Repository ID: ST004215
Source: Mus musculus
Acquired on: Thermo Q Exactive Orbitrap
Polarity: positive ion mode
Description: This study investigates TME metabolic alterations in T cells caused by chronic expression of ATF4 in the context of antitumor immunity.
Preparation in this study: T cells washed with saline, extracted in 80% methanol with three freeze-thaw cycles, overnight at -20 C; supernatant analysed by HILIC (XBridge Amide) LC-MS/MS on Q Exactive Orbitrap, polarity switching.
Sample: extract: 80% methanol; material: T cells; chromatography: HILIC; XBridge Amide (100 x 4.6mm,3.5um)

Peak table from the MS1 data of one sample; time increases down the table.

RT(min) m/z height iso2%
8.47 144.0805 2.4e4 -
8.47 187.1439 2.2e4 -
8.47 159.0764 2.0e4 -
8.47 184.1329 2.0e4 -
8.47 163.0863 1.9e4 -
8.47 210.1000 1.9e4 -
8.47 136.0867 1.8e4 -
8.47 125.0425 1.6e4 -
8.50 194.1173 3.8e5 -
8.50 146.1710 1.1e5 -
8.50 146.1601 1.0e5 -
8.50 97.0760 5.2e4 -
8.50 307.0949 4.1e4 -
8.50 251.1496 2.5e4 -
8.50 200.1278 2.2e4 -
8.50 220.1328 2.1e4 -
8.53 74.0600 4.7e5 -
8.53 112.1120 1.0e5 -
8.53 130.0974 9.7e4 -
8.53 420.0140 5.9e4 -
8.53 165.0544 4.1e4 -
8.53 233.1279 2.3e4 -
8.53 190.0859 2.2e4 -
8.53 135.0802 2.1e4 -
8.55 261.0873 2.4e5 -
8.55 297.1584 1.8e5 -
8.55 247.0572 1.5e5 -
8.55 489.1344 5.8e4 -
8.55 386.1018 3.9e4 -
8.55 197.0918 3.3e4 -
8.55 614.1476 3.2e4 -
8.55 114.1276 2.7e4 -
8.58 364.1197 1.4e5 -
8.58 96.0555 3.6e4 -
8.58 73.0759 3.0e4 -
8.58 146.1754 2.6e4 -
8.61 147.0842 6.1e4 -
8.61 204.1323 3.8e4 -
8.61 118.0917 3.0e4 -
8.61 165.1132 2.6e4 -
